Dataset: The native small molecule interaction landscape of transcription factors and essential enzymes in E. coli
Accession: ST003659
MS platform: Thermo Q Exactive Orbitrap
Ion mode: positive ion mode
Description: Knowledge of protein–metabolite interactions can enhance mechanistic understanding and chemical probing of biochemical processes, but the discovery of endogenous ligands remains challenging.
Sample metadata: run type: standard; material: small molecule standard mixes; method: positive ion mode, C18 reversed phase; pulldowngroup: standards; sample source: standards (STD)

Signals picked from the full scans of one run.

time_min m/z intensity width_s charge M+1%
3.18 347.022 8.9e4 3 - -
3.18 230.154 8.7e4 7 - -
3.18 266.980 6.3e4 11 - -
3.18 341.102 5.8e4 4 - -
3.18 282.920 3.3e4 30 - -
3.20 279.159 2.8e4 36 - -
3.22 293.128 2.0e5 5 - -
3.22 315.111 2.0e5 5 - -
3.22 481.400 1.2e5 21 1 32
3.22 576.374 1.2e5 6 1 38
3.22 410.069 9.2e4 4 - -
3.22 393.053 8.0e4 6 - -
3.22 508.103 7.1e4 4 - -
3.22 510.083 6.9e4 4 - -
3.24 298.977 3.7e5 5 1 13
3.24 307.010 3.7e5 5 - -
3.24 341.014 3.6e5 5 1 17
3.24 451.105 3.3e5 4 - -
3.24 283.076 2.9e5 5 - -
3.24 336.030 2.7e5 5 - -
3.24 294.019 2.6e5 5 - -
3.24 265.038 2.5e5 5 - -
3.24 251.000 2.4e5 5 - -
3.24 275.058 2.2e5 6 - -
3.24 205.086 2.0e5 5 - -
3.24 362.924 2.0e5 6 - -
3.24 570.999 1.9e5 3 - -
3.24 454.259 1.8e5 10 1 27
3.24 297.055 1.7e5 5 - -
3.24 293.033 1.7e5 5 - -
3.24 547.281 1.5e5 6 - -
3.24 279.015 1.5e5 5 - -
3.24 175.020 1.5e5 5 - -
3.24 311.071 1.3e5 5 - -
3.24 453.063 1.3e5 4 - -
3.24 416.912 1.2e5 5 - -
3.24 220.990 1.1e5 5 - -
3.24 368.985 1.1e5 5 - -
3.24 277.016 1.1e5 5 - -
3.24 223.006 1.1e5 5 - -
3.24 251.049 1.0e5 4 - -
3.24 289.000 1.0e5 6 - -
3.24 216.995 9.2e4 7 - -
3.24 235.005 8.2e4 6 - -
3.24 322.014 7.8e4 4 - -
3.24 406.935 7.7e4 5 - -
3.24 202.979 7.6e4 5 - -
3.24 277.056 7.5e4 5 - -
3.24 440.956 7.4e4 6 - -
3.24 321.046 7.3e4 4 - -
3.24 360.967 7.3e4 4 - -
3.24 178.979 7.2e4 4 - -
3.24 508.855 7.1e4 5 - -
3.24 403.928 6.7e4 4 - -
3.24 293.060 6.6e4 6 - -
3.24 232.989 6.5e4 6 - -
3.24 317.050 6.1e4 4 - -
3.24 383.000 6.0e4 4 - -
3.24 313.001 5.8e4 5 - -
3.24 393.943 5.8e4 4 - -
3.24 208.990 5.2e4 10 - -
3.24 378.940 4.9e4 4 - -
3.24 243.031 4.8e4 9 - -
3.24 192.995 4.6e4 4 - -
3.24 203.038 4.5e4 6 - -
3.24 396.979 4.0e4 5 - -
3.24 207.010 3.9e4 5 - -
3.24 225.132 3.5e4 103 - -
3.24 429.138 2.9e4 7 - -
3.25 426.941 3.6e5 6 1 16
3.25 408.322 2.8e5 57 1 26
3.25 237.021 7.7e4 6 - -
3.25 265.065 7.7e4 4 - -
3.25 394.952 7.7e4 6 - -
3.25 217.015 5.8e4 8 - -
3.25 411.953 5.8e4 4 - -
3.25 526.865 5.5e4 4 - -
3.25 195.138 4.9e4 7 - -
3.25 204.995 4.9e4 6 - -
3.25 179.000 4.0e4 8 - -
3.25 183.102 3.8e4 54 - -
3.25 447.347 3.1e4 32 - -
3.27 424.248 3.8e5 5 1 27
3.27 380.098 2.7e5 4 - -
3.27 204.113 1.2e5 4 - -
3.27 543.118 1.1e5 5 - -
3.27 282.158 9.7e4 4 - -
3.27 447.167 7.6e4 39 - -
3.27 215.154 7.6e4 4 - -
3.27 170.060 7.3e4 5 - -
3.27 266.872 4.6e4 25 - -
3.27 255.232 4.1e4 52 - -
3.27 269.284 2.6e4 8 - -
3.29 166.032 1.2e5 4 - -
3.29 277.917 1.1e5 9 - -
3.29 296.139 1.0e5 7 - -
3.29 165.051 8.9e4 9 - -
3.29 165.011 8.8e4 5 - -
3.29 185.005 8.1e4 9 - -
3.29 299.057 7.8e4 10 - -
3.29 184.059 6.5e4 5 - -
3.29 206.917 5.1e4 9 - -
3.29 163.060 4.4e4 10 - -
3.30 345.061 3.2e5 5 - -
3.30 509.125 2.7e5 4 - -
3.30 349.095 2.4e5 5 - -
3.30 151.099 2.4e5 6 - -
3.30 392.049 2.4e5 5 - -
3.30 186.104 2.1e5 5 - -
3.30 355.039 2.0e5 5 - -
3.30 282.123 1.8e5 12 - -
3.30 333.077 1.7e5 4 - -
3.30 363.073 1.7e5 4 - -
3.30 315.103 1.7e5 7 - -
3.30 159.080 1.6e5 5 - -
3.30 172.088 1.6e5 5 - -
3.30 499.266 1.5e5 4 - -
3.30 257.062 1.2e5 4 - -
3.30 271.151 1.2e5 5 - -
3.30 346.121 1.2e5 9 - -
3.30 284.139 1.1e5 4 - -
3.30 163.039 1.1e5 9 - -
3.30 245.026 1.1e5 4 - -
3.30 191.106 9.8e4 5 - -
3.30 161.096 8.7e4 6 - -
3.30 236.833 8.6e4 21 - -
3.30 174.103 8.6e4 4 - -
3.30 394.046 8.6e4 7 - -
3.30 187.112 8.3e4 5 - -
3.30 352.109 8.2e4 6 - -
3.30 420.086 7.6e4 6 - -
3.30 245.047 7.6e4 10 - -
3.30 492.158 7.1e4 7 - -
3.30 185.096 6.8e4 5 - -
3.30 288.913 5.6e4 52 - -
3.30 305.157 5.4e4 24 - -
3.30 253.029 5.2e4 62 - -
3.32 153.070 3.4e5 5 - -
3.32 171.080 2.0e5 5 - -
3.32 337.028 1.7e5 5 - -
3.32 168.057 1.7e5 5 - -
3.32 350.946 1.6e5 6 - -
3.32 205.016 1.6e5 9 - -
3.32 215.000 1.4e5 4 - -
3.32 392.937 1.2e5 5 - -
3.32 252.022 1.1e5 6 - -
3.32 360.088 1.1e5 6 - -
3.32 154.078 1.1e5 6 - -
3.32 152.062 1.1e5 5 - -
3.32 225.127 1.1e5 5 - -
3.32 246.149 1.1e5 5 - -
3.32 373.039 1.0e5 5 - -
3.32 559.114 8.6e4 7 - -
3.32 163.075 8.2e4 5 - -
3.32 278.928 7.2e4 13 - -
3.32 174.961 4.6e4 9 - -
3.32 322.952 4.4e4 62 - -
3.32 277.881 4.3e4 18 - -
3.32 285.088 4.2e4 4 - -
3.32 212.984 3.4e4 73 - -
3.33 217.036 2.6e5 5 - -
3.33 346.951 2.1e5 4 - -
3.33 343.267 1.8e5 19 - -
3.33 189.070 1.7e5 4 - -
3.33 441.066 1.7e5 10 - -
3.33 233.011 1.7e5 7 - -
3.33 199.025 1.7e5 4 - -
3.33 232.039 1.6e5 4 - -
3.33 229.016 1.5e5 5 - -
3.33 265.019 1.5e5 5 - -
3.33 187.005 1.4e5 5 - -
3.33 171.033 1.4e5 6 - -
3.33 217.065 1.4e5 5 - -
3.33 315.089 1.4e5 4 - -
3.33 382.986 1.2e5 4 - -
3.33 207.081 1.2e5 5 - -
3.33 349.975 1.2e5 4 - -
3.33 330.940 1.1e5 5 - -
3.33 340.916 1.1e5 5 - -
3.33 303.174 1.1e5 7 - -
3.33 322.906 1.0e5 5 - -
3.33 153.022 9.9e4 4 - -
3.33 189.043 9.3e4 4 - -
3.33 362.982 9.3e4 3 - -
3.33 307.004 8.6e4 4 - -
3.33 364.962 8.5e4 9 - -
3.33 203.059 7.9e4 3 - -
3.33 276.159 7.2e4 7 - -
3.33 316.963 6.7e4 6 - -
3.33 342.959 6.2e4 4 - -
3.33 168.917 5.7e4 14 - -
3.33 285.042 4.1e4 7 - -
3.33 181.086 3.4e4 25 - -
3.35 548.311 1.2e5 5 - -
3.35 164.967 9.0e4 14 - -
3.35 290.033 5.3e4 4 - -
3.35 199.021 4.3e4 20 - -
3.35 203.989 4.0e4 18 - -
3.35 159.946 3.7e4 23 - -
3.37 258.149 7.0e4 7 - -
